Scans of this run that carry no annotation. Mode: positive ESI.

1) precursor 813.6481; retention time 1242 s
105.068 39
147.126 41
262.132 27
265.112 34
349.116 31
361.241 29
391.212 31
394.292 28
399.100 28
467.193 69
742.579 30
780.600 28
799.352 32
813.641 100

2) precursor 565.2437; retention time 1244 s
110.061 37
319.127 44
348.095 75
349.117 48
351.144 90
362.121 98
404.134 100
405.148 55
436.154 47
459.322 38
483.299 47
496.333 42
549.376 43
550.329 48

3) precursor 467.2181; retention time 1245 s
95.084 6
130.090 8
268.108 6
283.125 5
293.109 7
295.118 46
296.129 9
338.127 100
339.131 28
395.294 29
396.292 9
413.298 11
414.306 12
465.203 5

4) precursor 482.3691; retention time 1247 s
88.072 26
115.073 67
117.086 21
157.116 38
268.091 24
282.093 25
286.302 38
295.128 22
310.100 22
325.123 21
427.324 28
428.318 21
465.339 100
480.281 45

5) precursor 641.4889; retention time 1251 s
283.084 2
319.122 5
348.114 21
349.118 6
351.149 8
362.141 5
394.152 4
436.162 4
437.163 4
466.196 2
467.209 4
468.206 3
639.351 4
641.483 100

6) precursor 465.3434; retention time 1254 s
108.080 5
130.086 8
295.122 57
296.127 8
317.130 5
338.126 100
339.126 19
395.291 28
396.288 9
413.303 21
414.301 7
463.258 4

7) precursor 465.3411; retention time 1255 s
130.083 6
268.094 5
295.124 37
296.115 7
338.125 100
339.135 11
395.292 10
413.306 12

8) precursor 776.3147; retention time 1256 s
313.095 100
324.125 15
333.102 18
348.119 34
349.111 24
351.145 20
362.138 33
364.140 24
394.150 14
437.165 16
481.218 15
758.293 60
759.300 43
760.310 22

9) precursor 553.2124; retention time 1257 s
103.053 66
117.058 70
287.066 67
293.097 64
347.132 90
355.167 68
365.116 88
390.129 92
497.365 75
519.341 67
535.302 67
551.254 100
551.343 77
551.639 74

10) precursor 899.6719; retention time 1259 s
319.228 46
338.112 59
348.111 52
355.269 83
362.130 51
412.274 39
415.122 38
456.380 58
467.192 58
506.378 39
585.236 56
609.443 100
610.469 95
865.650 41

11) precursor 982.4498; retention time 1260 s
345.151 38
346.159 31
367.133 42
431.185 21
432.190 22
453.178 34
517.230 43
539.206 55
557.211 28
603.263 23
625.238 36
711.279 32
966.423 31
982.446 100

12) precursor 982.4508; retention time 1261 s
155.075 29
327.145 32
345.151 31
367.137 44
431.188 39
453.171 59
517.227 55
539.208 56
557.215 30
625.250 39
689.304 31
711.279 32
966.430 30
982.447 100

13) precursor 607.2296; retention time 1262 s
295.120 5
338.118 4
348.101 9
395.320 8
417.259 6
428.190 5
495.346 5
572.383 8
573.398 11
574.411 7
590.412 6
604.400 4
605.372 12
607.230 100

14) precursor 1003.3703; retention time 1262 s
350.131 12
392.165 19
418.113 12
421.199 15
449.301 12
470.133 19
522.203 12
585.249 21
586.248 11
607.248 13
609.452 21
610.446 14
762.255 13
1003.379 100

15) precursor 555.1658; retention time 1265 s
282.104 20
306.100 14
310.091 22
312.109 18
348.114 25
350.113 20
374.120 14
376.111 20
390.120 38
391.130 22
418.114 89
419.118 42
513.162 14
555.167 100

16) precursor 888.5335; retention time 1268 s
291.111 9
309.115 100
310.124 44
311.122 8
365.315 13
366.314 15
370.196 8
383.323 66
384.333 71
385.333 26
470.139 9
582.383 9
617.418 8
618.426 16

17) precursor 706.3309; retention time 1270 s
327.143 100
328.146 19
345.152 72
346.150 13
383.328 19
413.181 38
414.168 12
431.188 46
432.204 10
496.345 10
499.208 22
517.227 24
689.292 10
706.332 47

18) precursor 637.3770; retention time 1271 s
295.124 13
350.126 23
351.136 9
467.201 7
476.267 100
477.272 46
478.266 8
490.283 9
559.411 6
577.438 14
595.446 17
599.468 9
635.402 15
637.378 16

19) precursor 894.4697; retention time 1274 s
275.078 60
309.206 62
343.182 83
375.132 67
384.233 68
425.285 60
427.224 57
433.236 67
467.193 100
487.401 67
497.319 62
534.223 83
741.226 60
774.181 68

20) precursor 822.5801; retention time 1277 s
308.726 50
317.227 52
339.240 46
362.119 48
394.162 55
453.144 50
467.194 44
479.119 45
485.277 55
496.330 45
499.340 51
513.358 44
528.313 49
806.562 100

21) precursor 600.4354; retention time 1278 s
101.056 100
260.105 14
280.164 13
295.141 19
348.111 29
371.220 17
383.288 17
486.208 14
491.372 36
563.318 14
583.414 35
584.405 26
586.231 14
597.449 32

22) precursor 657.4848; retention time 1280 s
102.093 1
357.250 1
364.131 1
456.301 1
513.363 1
575.410 1
593.440 1
594.433 1
601.459 1
611.445 2
612.450 1
654.049 1
655.336 1
657.481 100

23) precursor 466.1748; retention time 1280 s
111.044 31
130.083 7
140.042 8
155.073 23
268.105 8
269.106 35
293.108 7
295.124 65
296.121 13
312.109 74
313.117 12
338.127 100
339.130 28
464.159 16

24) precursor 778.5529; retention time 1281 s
313.114 4
337.261 4
340.292 4
353.212 3
411.172 3
461.264 4
466.176 9
498.370 5
568.039 4
606.556 5
635.362 7
761.519 20
762.521 15
778.550 100

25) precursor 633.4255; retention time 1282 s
102.089 7
109.100 1
319.235 1
337.252 3
455.361 5
473.370 1
476.266 5
581.466 18
582.465 7
599.475 20
600.479 5
617.485 15
618.491 5
633.421 100

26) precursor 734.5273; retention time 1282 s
291.216 3
309.178 2
353.213 4
364.103 3
380.137 3
400.189 3
591.394 3
605.342 7
715.498 4
717.494 32
718.491 12
719.489 6
732.525 10
734.524 100

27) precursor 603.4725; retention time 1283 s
101.061 7
102.089 35
105.066 4
279.087 3
293.197 3
319.246 4
333.213 4
362.116 3
473.376 7
491.383 23
492.379 17
569.367 4
601.435 5
603.469 100

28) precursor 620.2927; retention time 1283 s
327.138 41
338.113 29
345.155 67
346.150 16
379.165 22
394.154 15
431.193 46
467.205 17
476.277 17
603.250 42
604.296 15
617.427 17
618.421 71
620.289 100

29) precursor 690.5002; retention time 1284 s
309.188 3
348.110 7
397.245 4
436.176 3
503.307 7
543.349 4
547.343 5
633.411 7
658.385 3
673.473 46
674.481 26
675.431 3
688.530 5
690.497 100

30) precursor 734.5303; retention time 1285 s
117.087 5
333.201 6
338.129 8
348.112 5
353.230 4
467.201 8
468.211 4
605.335 5
715.526 8
717.493 23
718.502 9
719.479 6
732.542 26
734.525 100

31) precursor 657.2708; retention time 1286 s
105.055 32
149.055 73
150.060 36
324.247 33
338.137 40
344.127 33
348.107 61
351.143 37
467.210 65
509.230 32
611.434 56
655.298 48
655.456 63
657.263 100

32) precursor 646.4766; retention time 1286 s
133.093 6
307.111 5
324.119 5
333.196 6
371.232 6
415.247 5
503.295 7
629.445 66
630.445 22
631.353 6
631.452 5
643.483 7
644.480 5
646.467 100

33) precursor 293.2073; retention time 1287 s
91.050 8
95.044 16
101.050 11
114.979 8
115.964 9
119.082 9
151.135 16
257.250 9
259.202 11
261.095 10
274.134 10
275.202 56
277.208 31
293.208 100

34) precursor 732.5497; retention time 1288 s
291.227 12
325.267 6
348.114 6
349.255 15
407.303 6
442.266 6
465.333 7
715.523 24
716.538 9
717.494 19
718.485 7
730.379 6
730.503 12
732.547 100

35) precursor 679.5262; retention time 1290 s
351.139 87
362.115 44
394.153 92
407.273 50
430.182 54
455.364 70
467.193 94
537.465 58
625.490 50
643.499 100
644.500 90
661.516 66
662.521 46
663.439 92

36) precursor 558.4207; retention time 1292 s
310.172 10
327.201 11
371.216 21
372.239 14
411.258 12
415.259 36
453.334 20
497.366 11
541.389 100
542.397 34
543.385 12
556.245 16
556.378 13
558.419 91

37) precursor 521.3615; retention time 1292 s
99.073 26
125.094 21
176.088 25
270.072 58
282.082 23
288.083 100
289.074 24
344.073 37
404.117 23
451.315 30
484.402 27
503.314 22
504.156 22
519.367 68

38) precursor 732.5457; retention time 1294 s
115.073 3
117.088 9
291.221 11
349.258 10
350.130 3
367.268 4
407.297 5
467.217 5
524.390 3
715.512 26
716.525 8
717.517 4
730.482 4
732.545 100

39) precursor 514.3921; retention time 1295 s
133.085 21
283.176 14
341.305 17
365.303 11
371.226 53
372.226 13
384.327 12
453.335 10
477.327 9
495.337 23
496.356 18
497.370 100
498.369 27
512.346 22

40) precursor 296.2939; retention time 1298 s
91.053 20
97.062 16
105.067 10
107.079 10
109.080 16
110.066 13
110.988 11
111.981 10
115.048 12
126.033 9
259.209 22
277.210 100
278.219 26
296.295 64

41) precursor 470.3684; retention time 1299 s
133.080 14
134.085 10
283.161 14
296.125 17
327.200 69
328.205 9
338.127 32
339.127 28
340.151 15
365.273 9
375.253 11
409.310 12
453.341 100
454.338 27

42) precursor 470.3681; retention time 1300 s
133.087 10
283.171 12
295.126 12
296.123 19
327.198 36
338.132 11
339.128 50
340.141 6
365.312 5
377.272 5
409.315 11
453.343 100
454.343 21
455.349 6

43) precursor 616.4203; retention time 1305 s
107.082 32
281.244 100
309.135 29
353.221 22
367.182 54
377.268 23
421.361 24
468.189 23
475.371 22
541.309 23
599.390 39
613.450 39
614.383 43
616.414 81

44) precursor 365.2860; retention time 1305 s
92.043 14
105.065 34
107.966 14
119.086 12
250.889 13
283.112 16
313.208 13
320.165 16
321.101 16
324.319 100
336.177 15
346.219 16
348.190 13
363.221 21

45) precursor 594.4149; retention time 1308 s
107.082 36
133.088 30
279.181 26
281.242 100
282.244 50
349.279 30
381.126 23
394.149 25
444.299 21
456.306 27
557.396 27
575.420 26
591.374 24
592.377 35

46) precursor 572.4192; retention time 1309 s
102.086 23
109.098 18
130.038 19
133.088 14
275.080 13
281.246 100
282.249 15
283.258 74
284.253 13
395.336 13
413.346 44
414.338 16
570.180 14
570.412 33

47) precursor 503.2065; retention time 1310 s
106.063 16
109.103 12
268.100 13
269.108 15
294.100 8
307.129 17
312.112 19
338.127 10
348.108 21
350.123 13
415.147 10
416.149 8
501.363 12
503.203 100

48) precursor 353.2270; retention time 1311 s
91.051 14
107.082 14
119.083 14
133.073 10
289.207 18
300.211 8
307.228 22
317.207 67
318.206 15
319.243 11
324.323 58
335.220 100
337.233 8
353.229 63

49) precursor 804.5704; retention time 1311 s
275.253 27
291.221 28
341.159 24
369.199 29
378.062 23
465.297 23
474.240 23
533.267 23
591.334 24
597.217 24
645.505 52
755.089 28
790.407 35
804.566 100

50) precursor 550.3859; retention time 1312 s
111.068 12
133.084 15
249.185 12
268.109 12
278.081 15
281.243 100
282.245 26
299.251 24
309.102 15
327.192 18
353.258 14
397.227 12
535.350 15
548.299 13

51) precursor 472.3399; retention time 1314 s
109.092 17
111.041 19
112.074 17
129.066 20
309.266 19
355.257 18
359.223 18
395.286 100
396.302 36
402.120 20
453.290 27
454.320 90
455.335 28
470.324 29

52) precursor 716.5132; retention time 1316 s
316.049 88
317.049 20
318.051 27
336.069 20
338.129 46
348.113 100
349.108 23
351.154 14
362.122 33
404.111 19
436.164 20
437.169 12
467.209 18
716.514 78

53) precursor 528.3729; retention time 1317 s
109.101 28
119.083 24
133.081 21
281.239 80
315.192 100
316.187 33
413.269 31
415.285 25
510.318 22
511.337 47
512.341 21
513.277 23
525.344 31
526.339 48

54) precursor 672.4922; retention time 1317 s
95.082 11
315.194 10
331.248 10
337.191 11
338.106 11
356.188 10
359.211 18
361.243 10
378.091 12
466.125 18
653.459 12
655.504 11
670.395 12
672.495 100

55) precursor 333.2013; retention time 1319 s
105.063 6
107.081 4
117.067 12
315.194 100
316.192 27

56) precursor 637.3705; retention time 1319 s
295.115 13
296.121 10
333.193 8
338.130 9
350.124 16
351.138 4
363.141 5
467.211 5
476.271 100
477.270 34
635.433 5
637.380 12

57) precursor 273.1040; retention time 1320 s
105.038 3
107.088 4
109.099 4
113.032 9
115.050 7
115.902 3
116.088 3
136.070 4
140.047 35
141.066 4
166.063 4
167.054 4
228.158 4
273.100 100

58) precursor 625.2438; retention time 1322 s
288.116 49
319.115 42
320.135 38
336.104 27
348.108 42
350.136 51
351.142 89
352.144 28
362.134 100
394.155 69
395.163 26
404.136 33
436.170 26
625.236 93

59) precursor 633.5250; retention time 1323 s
295.119 15
322.130 13
333.212 9
335.118 10
350.123 25
476.270 96
579.484 100
580.490 51
597.495 97
598.494 30
615.503 60
616.512 24
617.518 10
631.460 11

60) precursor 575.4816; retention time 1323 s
275.147 7
333.185 13
339.265 7
348.118 7
351.141 8
409.304 7
418.112 7
539.449 55
540.451 33
541.454 15
555.429 8
557.470 100
558.469 41
573.425 25

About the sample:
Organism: Streptomyces fradiae
Instrument: micrOTOF-Q II
Insecticidal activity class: A
Material: bacterial culture extract
Medium: A1 liquid medium
Extract: ethyl acetate
Method: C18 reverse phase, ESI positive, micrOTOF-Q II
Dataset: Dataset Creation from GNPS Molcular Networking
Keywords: Marine, Bacteria
Accession: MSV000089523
